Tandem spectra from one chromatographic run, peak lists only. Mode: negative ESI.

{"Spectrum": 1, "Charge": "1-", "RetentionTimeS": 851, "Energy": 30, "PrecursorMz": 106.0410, "peaks": [[68.534,100.0],[68.538,66.5],[71.150,27.9],[97.437,50.0],[97.443,53.7]]}

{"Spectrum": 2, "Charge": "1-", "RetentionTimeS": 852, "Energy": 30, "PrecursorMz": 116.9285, "peaks": [[62.374,17.5],[64.517,17.2],[65.398,19.8],[68.243,28.0],[68.246,100.0],[86.563,23.8],[97.436,37.3],[97.442,43.1],[102.591,18.6],[102.598,18.9]]}

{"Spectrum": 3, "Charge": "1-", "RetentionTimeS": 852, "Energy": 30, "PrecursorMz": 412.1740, "peaks": [[67.910,46.8],[83.100,4.9],[90.109,6.6],[121.029,37.7],[305.175,32.5],[345.168,67.9],[389.158,100.0]]}

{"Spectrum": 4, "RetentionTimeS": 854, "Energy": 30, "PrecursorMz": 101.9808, "peaks": [[55.152,89.7],[58.992,100.0],[67.942,78.3],[69.431,80.6],[70.619,91.1],[88.793,97.9],[98.246,73.3]]}

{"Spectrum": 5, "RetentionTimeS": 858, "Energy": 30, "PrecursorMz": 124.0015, "peaks": [[54.012,14.5],[68.037,100.0],[69.121,13.4],[97.437,32.5],[97.443,26.4],[102.988,14.4],[103.622,14.1],[112.791,13.6]]}

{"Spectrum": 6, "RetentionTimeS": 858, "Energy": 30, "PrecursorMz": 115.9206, "peaks": [[62.064,100.0],[68.641,93.9],[77.282,84.3],[81.213,86.7],[86.586,92.7],[93.182,93.8],[98.945,95.2]]}

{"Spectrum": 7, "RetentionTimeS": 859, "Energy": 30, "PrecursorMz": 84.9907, "peaks": [[55.776,58.8],[70.450,100.0]]}

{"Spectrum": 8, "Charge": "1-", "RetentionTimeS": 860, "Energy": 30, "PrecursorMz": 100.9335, "peaks": [[52.482,79.1],[59.416,100.0],[77.029,95.3],[95.899,82.1]]}

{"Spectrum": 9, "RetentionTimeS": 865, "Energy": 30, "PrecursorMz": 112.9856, "peaks": [[51.184,98.0],[55.282,79.8],[90.900,86.3],[94.681,100.0]]}

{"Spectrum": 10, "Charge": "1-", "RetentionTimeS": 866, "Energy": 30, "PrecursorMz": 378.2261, "peaks": [[72.993,8.1],[112.985,8.4],[208.837,5.3],[252.297,5.0],[269.212,88.7],[291.196,8.2],[309.205,90.1],[311.220,88.6],[353.194,36.3],[355.211,100.0],[356.213,11.6]]}

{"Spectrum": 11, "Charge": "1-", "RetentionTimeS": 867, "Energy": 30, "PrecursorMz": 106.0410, "peaks": [[68.376,100.0],[75.630,20.7],[97.440,60.8]]}

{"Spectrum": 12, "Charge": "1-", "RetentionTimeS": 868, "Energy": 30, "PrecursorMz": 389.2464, "peaks": [[53.672,22.7],[68.190,100.0],[69.370,22.6],[97.437,39.7],[97.443,34.1],[102.833,23.9],[103.545,26.1],[190.036,27.8],[251.493,23.4]]}

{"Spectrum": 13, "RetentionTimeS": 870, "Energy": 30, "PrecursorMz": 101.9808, "peaks": [[53.156,100.0],[79.559,88.9],[86.001,98.8]]}

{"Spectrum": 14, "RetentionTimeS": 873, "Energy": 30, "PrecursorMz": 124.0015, "peaks": [[56.728,93.0],[61.904,100.0],[90.477,93.9],[97.440,99.9]]}

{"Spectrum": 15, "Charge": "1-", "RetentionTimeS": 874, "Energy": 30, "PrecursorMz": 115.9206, "peaks": [[74.937,94.3],[75.781,100.0],[88.147,85.8],[89.945,73.4]]}

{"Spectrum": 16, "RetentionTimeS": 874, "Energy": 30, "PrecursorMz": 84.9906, "peaks": [[54.373,62.1],[61.547,78.3],[63.348,71.7],[68.433,80.9],[70.450,100.0]]}

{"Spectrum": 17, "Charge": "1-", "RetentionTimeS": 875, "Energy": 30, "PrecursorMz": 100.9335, "peaks": [[65.256,30.7],[68.316,100.0],[68.320,78.3],[73.428,37.4],[86.561,34.1],[97.437,79.3],[97.442,47.7]]}

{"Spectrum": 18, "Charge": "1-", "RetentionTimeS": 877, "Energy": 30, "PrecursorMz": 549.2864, "peaks": [[96.960,82.2],[481.298,100.0],[482.302,9.5],[549.285,27.6]]}

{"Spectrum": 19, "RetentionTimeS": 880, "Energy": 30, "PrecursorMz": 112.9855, "peaks": [[50.977,28.8],[51.379,33.5],[68.364,100.0],[68.368,54.2],[86.815,35.0],[97.441,54.8],[105.906,36.7],[107.839,32.0]]}

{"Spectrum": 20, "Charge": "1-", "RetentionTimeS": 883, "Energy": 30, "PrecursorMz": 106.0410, "peaks": [[52.421,9.7],[67.784,100.0],[83.250,8.9],[87.900,10.2],[90.647,8.9],[95.392,9.6],[97.438,48.4]]}

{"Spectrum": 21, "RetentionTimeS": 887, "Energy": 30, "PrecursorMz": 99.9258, "peaks": [[99.926,100.0]]}

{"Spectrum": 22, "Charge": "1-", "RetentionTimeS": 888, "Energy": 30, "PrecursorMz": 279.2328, "peaks": [[97.440,2.2],[279.233,100.0]]}

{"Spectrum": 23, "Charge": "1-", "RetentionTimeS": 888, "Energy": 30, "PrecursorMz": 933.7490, "peaks": [[455.353,100.0],[456.355,22.2],[933.749,95.2]]}

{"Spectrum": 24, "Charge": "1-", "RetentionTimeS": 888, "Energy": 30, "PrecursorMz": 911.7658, "peaks": [[455.353,100.0],[456.357,20.4]]}

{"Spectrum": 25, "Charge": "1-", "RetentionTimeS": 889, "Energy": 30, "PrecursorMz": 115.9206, "peaks": [[54.077,18.6],[55.160,20.1],[55.871,19.2],[68.436,100.0],[68.519,17.9],[97.438,35.4],[97.444,20.8]]}

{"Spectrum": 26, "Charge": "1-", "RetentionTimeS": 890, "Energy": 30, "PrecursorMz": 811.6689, "peaks": [[455.353,100.0],[456.356,17.2]]}

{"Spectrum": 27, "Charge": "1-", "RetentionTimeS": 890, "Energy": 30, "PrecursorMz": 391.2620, "peaks": [[99.926,46.6],[130.087,100.0],[307.229,98.6],[367.671,51.8]]}

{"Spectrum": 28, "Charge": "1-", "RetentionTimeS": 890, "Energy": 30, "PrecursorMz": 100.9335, "peaks": [[56.084,100.0],[59.154,91.3],[86.107,96.8]]}

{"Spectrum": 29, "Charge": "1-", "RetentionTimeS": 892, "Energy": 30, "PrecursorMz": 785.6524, "peaks": [[455.352,100.0],[456.356,17.1]]}

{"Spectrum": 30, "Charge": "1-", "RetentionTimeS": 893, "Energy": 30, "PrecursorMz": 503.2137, "peaks": [[55.915,5.5],[219.051,2.5],[280.860,0.7],[419.121,10.4],[456.355,1.1],[487.183,8.3],[488.185,1.3],[503.214,100.0]]}

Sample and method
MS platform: Thermo Scientific Q Exactive Plus
Repository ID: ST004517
